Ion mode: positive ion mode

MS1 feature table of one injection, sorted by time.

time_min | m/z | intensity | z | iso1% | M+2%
2.55 | 218.151 | 7.0e3 | 1 | 15 | -
2.55 | 588.777 | 5.0e3 | 2 | 41 | -
2.55 | 588.528 | 3.7e3 | 2 | 96 | -
2.56 | 130.159 | 6.4e3 | - | - | -
2.56 | 384.238 | 4.8e3 | - | - | -
2.56 | 374.211 | 4.1e3 | - | - | -
2.56 | 396.174 | 3.7e3 | - | - | -
2.56 | 344.227 | 1.8e4 | 1 | 17 | -
2.56 | 354.237 | 7.6e3 | 1 | 19 | -
2.56 | 239.966 | 6.2e3 | - | - | -
2.56 | 481.223 | 5.8e3 | 2 | 51 | -
2.56 | 342.237 | 4.3e3 | - | - | -
2.56 | 89.507 | 3.4e3 | - | - | -
2.57 | 519.249 | 4.4e3 | - | - | -
2.57 | 365.154 | 3.2e3 | - | - | -
2.57 | 547.763 | 7.7e3 | 2 | 62 | -
2.57 | 415.560 | 3.6e3 | 3 | 67 | -
2.57 | 378.157 | 3.5e3 | 3 | 62 | -
2.58 | 209.952 | 8.3e3 | - | - | -
2.58 | 250.980 | 6.5e3 | - | - | -
2.58 | 257.975 | 4.8e3 | - | - | -
2.58 | 540.100 | 4.5e3 | - | - | -
2.58 | 114.486 | 4.4e3 | - | - | -
2.58 | 539.895 | 4.0e3 | - | - | -
2.58 | 674.865 | 4.0e3 | - | - | -
2.58 | 105.482 | 3.8e3 | - | - | -
2.58 | 358.710 | 3.2e3 | - | - | -
2.58 | 358.200 | 2.1e4 | - | - | -
2.58 | 229.136 | 1.4e4 | 1 | 23 | -
2.58 | 154.990 | 5.7e3 | - | - | -
2.58 | 339.910 | 5.6e3 | - | - | -
2.58 | 111.984 | 4.3e3 | - | - | -
2.58 | 403.195 | 4.3e3 | - | - | -
2.59 | 583.276 | 1.0e4 | 2 | 59 | -
2.59 | 401.834 | 4.6e3 | 3 | 53 | -
2.59 | 295.165 | 1.8e4 | - | - | -
2.59 | 246.170 | 1.3e4 | - | - | -
2.59 | 471.596 | 8.7e3 | 3 | 81 | -
2.59 | 415.133 | 6.7e3 | 1 | 22 | -
2.60 | 144.102 | 2.3e4 | - | - | -
2.60 | 269.083 | 2.0e4 | - | - | -
2.60 | 212.089 | 1.7e4 | - | - | -
2.60 | 660.922 | 1.0e4 | - | - | -
2.60 | 190.108 | 4.5e3 | - | - | -
2.60 | 417.155 | 3.8e3 | - | - | -
2.60 | 135.045 | 1.4e4 | - | - | -
2.60 | 660.774 | 1.2e4 | - | - | -
2.60 | 770.736 | 1.2e4 | - | - | -
2.60 | 287.093 | 1.1e4 | - | - | -
2.60 | 660.912 | 1.0e4 | - | - | -
2.60 | 770.566 | 8.7e3 | 3 | 128 | -
2.60 | 228.056 | 7.4e3 | - | - | -
2.60 | 771.068 | 7.0e3 | - | - | -
2.60 | 661.207 | 5.7e3 | - | - | -
2.60 | 570.803 | 4.8e3 | 2 | 59 | -
2.60 | 578.429 | 4.2e3 | - | - | -
2.60 | 358.011 | 4.2e3 | - | - | -
2.60 | 578.182 | 4.1e3 | 2 | 44 | -
2.60 | 393.152 | 3.8e3 | - | - | -
2.60 | 660.491 | 3.8e3 | - | - | -
2.60 | 828.417 | 3.5e3 | - | - | -
2.60 | 710.365 | 3.3e3 | - | - | -
2.61 | 547.174 | 2.0e4 | 1 | 24 | -
2.61 | 660.636 | 9.3e3 | - | - | -
2.61 | 710.078 | 6.6e3 | - | - | -
2.61 | 578.305 | 5.4e3 | - | - | -
2.61 | 710.221 | 5.3e3 | - | - | -
2.61 | 828.091 | 4.8e3 | - | - | -
2.61 | 770.396 | 3.8e3 | 1 | 60 | -
2.61 | 578.556 | 3.7e3 | - | - | -
2.61 | 661.060 | 6.3e3 | - | - | -
2.61 | 709.936 | 5.2e3 | - | - | -
2.61 | 443.754 | 4.2e3 | - | - | -
2.61 | 225.124 | 3.3e3 | - | - | -
2.62 | 273.163 | 5.3e3 | - | - | -
2.62 | 573.815 | 4.7e3 | 2 | 71 | -
2.62 | 177.138 | 3.9e3 | - | - | -
2.62 | 508.780 | 3.6e3 | - | - | -
2.62 | 663.377 | 7.2e3 | 2 | 66 | -
2.62 | 341.681 | 4.5e3 | - | - | -
2.62 | 608.306 | 3.3e3 | 2 | 58 | -
2.62 | 341.931 | 3.2e3 | - | - | -
2.63 | 383.897 | 8.5e3 | 3 | 61 | -
2.63 | 455.239 | 5.9e3 | 3 | 59 | -
2.63 | 575.339 | 4.6e3 | 2 | 50 | -
2.63 | 163.087 | 3.4e3 | - | - | -
2.63 | 569.402 | 1.4e4 | 1 | 29 | -
2.63 | 354.237 | 8.0e3 | 1 | 20 | -
2.63 | 418.906 | 7.5e3 | - | - | -
2.63 | 419.246 | 6.1e3 | 3 | 44 | -
2.63 | 500.602 | 3.6e3 | 3 | 69 | -
2.64 | 470.334 | 2.1e4 | 1 | 26 | -
2.64 | 320.123 | 8.1e3 | - | - | -
2.64 | 213.160 | 7.5e3 | - | - | -
2.64 | 185.164 | 6.4e3 | - | - | -
2.64 | 421.751 | 4.5e3 | 2 | 53 | -
2.64 | 304.179 | 4.3e3 | 2 | 40 | -
2.64 | 169.046 | 4.5e3 | - | - | -
2.64 | 190.089 | 3.7e3 | - | - | -
2.65 | 236.999 | 5.3e3 | - | - | -
2.65 | 332.215 | 4.4e3 | - | - | -
2.65 | 282.907 | 3.3e3 | - | - | -
2.65 | 201.124 | 3.2e3 | - | - | -
2.65 | 360.214 | 3.3e3 | - | - | -
2.65 | 255.013 | 3.3e3 | - | - | -
2.66 | 139.018 | 9.2e3 | - | - | -
2.66 | 218.151 | 7.3e3 | 1 | 17 | -
2.66 | 257.979 | 5.4e3 | - | - | -
2.66 | 218.977 | 4.8e3 | - | - | -
2.66 | 362.240 | 4.5e3 | - | - | -
2.67 | 253.118 | 9.3e3 | - | - | -
2.67 | 195.112 | 5.4e3 | - | - | -
2.67 | 269.150 | 4.8e3 | - | - | -
2.67 | 409.182 | 3.7e3 | - | - | -
2.67 | 388.256 | 2.1e4 | 1 | 20 | -
2.67 | 371.228 | 1.1e4 | - | - | -
2.67 | 695.991 | 4.2e3 | 3 | 87 | -
2.67 | 599.384 | 3.5e3 | - | - | -
2.68 | 172.112 | 1.4e4 | - | - | -
2.68 | 218.974 | 4.9e3 | - | - | -
2.68 | 687.314 | 3.2e3 | - | - | -
2.68 | 160.987 | 1.2e4 | - | - | -
2.68 | 330.695 | 5.4e3 | 2 | 47 | -
2.69 | 272.186 | 1.6e4 | - | - | -
2.69 | 333.144 | 1.3e4 | - | - | -
2.69 | 409.725 | 7.9e3 | - | - | -
2.69 | 399.125 | 7.0e3 | 1 | 18 | -
2.69 | 245.186 | 4.8e3 | - | - | -
2.69 | 417.449 | 7.7e3 | 2 | 52 | -
2.69 | 417.707 | 6.7e3 | - | - | -
2.69 | 556.265 | 5.4e3 | 3 | 78 | -
2.69 | 544.614 | 4.5e3 | - | - | -
2.69 | 814.917 | 4.3e3 | 2 | 86 | -
2.69 | 288.191 | 3.7e3 | - | - | -
2.70 | 215.125 | 1.8e4 | - | - | -
2.70 | 147.092 | 1.5e4 | 1 | 13 | -
2.70 | 273.951 | 6.6e3 | - | - | -
2.70 | 290.945 | 6.1e3 | - | - | -
2.70 | 231.110 | 5.7e3 | - | - | -
2.70 | 330.205 | 5.3e3 | - | - | -
2.70 | 758.967 | 4.7e3 | - | - | -
2.70 | 541.284 | 3.6e3 | - | - | -
2.70 | 207.124 | 3.3e3 | - | - | -
2.71 | 330.201 | 5.1e3 | - | - | -
2.71 | 236.070 | 3.9e3 | - | - | -
2.71 | 759.174 | 3.6e3 | - | - | -
2.71 | 336.187 | 1.4e4 | 3 | 58 | -
2.71 | 243.133 | 7.4e3 | - | - | -
2.71 | 503.773 | 7.2e3 | 2 | 53 | -
2.71 | 417.247 | 5.8e3 | - | - | -
2.72 | 346.198 | 4.8e3 | - | - | -
2.72 | 236.999 | 4.7e3 | - | - | -
2.73 | 272.933 | 8.6e3 | - | - | -
2.73 | 320.723 | 7.9e3 | 2 | 40 | -
2.73 | 323.103 | 5.5e3 | - | - | -
2.73 | 126.991 | 5.4e3 | - | - | -
2.73 | 470.332 | 4.4e3 | 1 | 37 | -
2.73 | 622.793 | 3.3e3 | 2 | 94 | -
2.73 | 334.140 | 1.5e4 | 1 | 22 | -
2.74 | 332.217 | 2.0e4 | - | - | -
2.74 | 524.607 | 1.1e4 | 3 | 91 | -
2.74 | 338.150 | 9.8e3 | - | - | -
2.74 | 413.881 | 6.4e3 | - | - | -
2.74 | 201.123 | 5.7e3 | - | - | -
2.74 | 620.317 | 3.5e3 | - | - | -
2.75 | 300.198 | 1.6e4 | 2 | 35 | -
2.75 | 273.955 | 6.8e3 | - | - | -
2.75 | 118.122 | 6.7e3 | - | - | -
2.75 | 257.979 | 5.2e3 | - | - | -
2.75 | 339.152 | 4.2e3 | - | - | -
2.75 | 272.936 | 8.1e3 | - | - | -
2.75 | 129.979 | 4.5e3 | - | - | -
2.75 | 453.206 | 3.3e3 | - | - | -
2.76 | 415.252 | 9.2e3 | - | - | -
2.76 | 333.143 | 7.0e3 | - | - | -
2.76 | 360.235 | 4.7e3 | - | - | -
2.76 | 257.975 | 5.3e3 | - | - | -
2.76 | 147.034 | 4.2e3 | - | - | -
2.77 | 343.131 | 1.1e4 | 1 | 18 | -
2.77 | 215.093 | 5.1e3 | - | - | -
2.77 | 185.114 | 5.1e3 | - | - | -
2.77 | 425.713 | 4.7e3 | 2 | 47 | -
2.78 | 248.223 | 1.9e4 | - | - | -
2.78 | 544.628 | 1.6e4 | 3 | 92 | -
2.78 | 416.201 | 8.5e3 | 2 | 42 | -
2.78 | 245.186 | 5.3e3 | - | - | -
2.78 | 793.432 | 4.3e3 | - | - | -
2.78 | 680.359 | 3.9e3 | 1 | 37 | -
2.78 | 495.763 | 7.2e3 | 2 | 51 | -
2.78 | 373.044 | 6.9e3 | - | - | -
2.78 | 371.049 | 5.8e3 | - | - | -
2.79 | 614.343 | 4.2e3 | - | - | -
2.79 | 420.765 | 1.2e4 | 2 | 40 | -
2.79 | 441.790 | 3.5e3 | - | - | -
2.80 | 328.223 | 1.5e4 | - | - | -
2.80 | 609.295 | 8.7e3 | - | - | -
2.80 | 305.153 | 7.2e3 | 2 | 44 | -
2.80 | 245.135 | 6.8e3 | - | - | -
2.80 | 555.363 | 4.1e3 | - | - | -
2.80 | 610.306 | 3.8e3 | - | - | -
